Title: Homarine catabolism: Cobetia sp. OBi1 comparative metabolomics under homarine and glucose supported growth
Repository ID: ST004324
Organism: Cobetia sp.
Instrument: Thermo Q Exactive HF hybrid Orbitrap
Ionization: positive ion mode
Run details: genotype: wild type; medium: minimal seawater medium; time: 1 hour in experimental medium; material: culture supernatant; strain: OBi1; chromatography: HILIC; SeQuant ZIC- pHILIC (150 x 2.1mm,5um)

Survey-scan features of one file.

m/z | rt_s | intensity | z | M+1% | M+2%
372.089 | 544 | 2.3e4 | - | - | -
197.017 | 544 | 2.3e4 | - | - | -
153.077 | 544 | 2.1e4 | - | - | -
246.134 | 544 | 1.8e4 | - | - | -
208.021 | 546 | 3.9e4 | - | - | -
183.018 | 546 | 3.4e4 | - | - | -
164.141 | 546 | 2.1e4 | - | - | -
285.201 | 546 | 1.7e4 | - | - | -
159.031 | 546 | 1.7e4 | - | - | -
203.111 | 547 | 3.2e4 | - | - | -
72.045 | 547 | 1.9e4 | - | - | -
173.092 | 548 | 1.3e5 | - | - | -
275.992 | 548 | 8.4e4 | - | - | -
399.191 | 548 | 6.9e4 | - | - | -
196.061 | 548 | 3.3e4 | - | - | -
299.155 | 548 | 2.7e4 | - | - | -
437.044 | 548 | 2.6e4 | - | - | -
182.045 | 548 | 2.1e4 | - | - | -
162.009 | 548 | 2.0e4 | - | - | -
291.966 | 548 | 2.0e4 | - | - | -
198.002 | 548 | 1.8e4 | - | - | -
514.091 | 549 | 2.8e4 | - | - | -
198.113 | 549 | 1.7e4 | - | - | -
226.108 | 550 | 3.6e4 | - | - | -
231.044 | 550 | 2.2e4 | - | - | -
212.074 | 552 | 6.8e4 | - | - | -
243.207 | 552 | 2.7e4 | - | - | -
119.061 | 552 | 2.1e4 | - | - | -
120.081 | 552 | 2.1e4 | - | - | -
96.056 | 553 | 6.3e4 | - | - | -
162.103 | 553 | 2.1e4 | - | - | -
129.077 | 553 | 2.0e4 | - | - | -
127.073 | 554 | 8.7e4 | - | - | -
63.064 | 554 | 2.7e4 | - | - | -
126.078 | 554 | 2.7e4 | - | - | -
128.057 | 554 | 2.0e4 | - | - | -
106.066 | 555 | 2.2e4 | - | - | -
141.051 | 555 | 2.1e4 | - | - | -
243.134 | 556 | 4.4e4 | - | - | -
186.186 | 556 | 2.0e4 | - | - | -
171.092 | 557 | 3.9e4 | - | - | -
146.081 | 557 | 2.8e4 | - | - | -
474.894 | 557 | 2.6e4 | - | - | -
358.130 | 557 | 2.3e4 | - | - | -
224.909 | 557 | 2.3e4 | - | - | -
197.017 | 557 | 2.2e4 | - | - | -
106.053 | 558 | 5.2e4 | - | - | -
179.990 | 558 | 2.8e4 | - | - | -
186.953 | 560 | 1.0e5 | - | - | -
169.002 | 560 | 7.0e4 | - | - | -
115.965 | 560 | 4.2e4 | - | - | -
181.998 | 560 | 3.6e4 | - | - | -
295.026 | 560 | 3.4e4 | - | - | -
140.071 | 560 | 3.0e4 | - | - | -
140.107 | 560 | 2.7e4 | - | - | -
251.985 | 560 | 2.4e4 | - | - | -
140.986 | 560 | 2.3e4 | - | - | -
231.077 | 560 | 2.2e4 | - | - | -
102.128 | 561 | 8.3e4 | - | - | -
165.991 | 561 | 7.4e4 | - | - | -
105.045 | 561 | 7.1e4 | - | - | -
270.149 | 561 | 4.2e4 | - | - | -
166.966 | 561 | 3.9e4 | - | - | -
148.087 | 561 | 3.7e4 | - | - | -
106.075 | 561 | 3.4e4 | - | - | -
289.176 | 561 | 3.1e4 | - | - | -
407.051 | 561 | 2.8e4 | - | - | -
60.067 | 561 | 2.8e4 | - | - | -
115.095 | 561 | 2.1e4 | - | - | -
218.139 | 561 | 1.5e5 | - | - | -
87.056 | 561 | 8.6e4 | - | - | -
167.155 | 561 | 5.8e4 | - | - | -
371.030 | 561 | 3.3e4 | - | - | -
140.057 | 561 | 3.2e4 | - | - | -
181.011 | 561 | 3.2e4 | - | - | -
164.137 | 561 | 2.8e4 | - | - | -
299.044 | 561 | 2.8e4 | - | - | -
97.065 | 561 | 2.3e4 | - | - | -
347.883 | 561 | 2.0e4 | - | - | -
180.982 | 562 | 1.0e5 | - | - | -
398.041 | 562 | 8.4e4 | - | - | -
245.096 | 562 | 5.3e4 | - | - | -
400.888 | 562 | 2.9e4 | - | - | -
117.103 | 562 | 2.5e4 | - | - | -
140.992 | 562 | 2.1e4 | - | - | -
115.051 | 563 | 5.1e4 | - | - | -
340.268 | 563 | 3.4e4 | - | - | -
343.154 | 563 | 3.1e4 | - | - | -
60.058 | 564 | 1.5e5 | - | - | -
312.041 | 564 | 1.2e5 | - | - | -
259.148 | 564 | 6.6e4 | - | - | -
210.029 | 564 | 3.9e4 | - | - | -
158.166 | 564 | 3.9e4 | - | - | -
227.860 | 564 | 3.8e4 | - | - | -
152.082 | 564 | 3.5e4 | - | - | -
230.917 | 564 | 3.0e4 | - | - | -
469.939 | 564 | 2.7e4 | - | - | -
141.984 | 565 | 1.1e5 | - | - | -
452.118 | 565 | 3.6e4 | - | - | -
194.006 | 565 | 3.2e4 | - | - | -
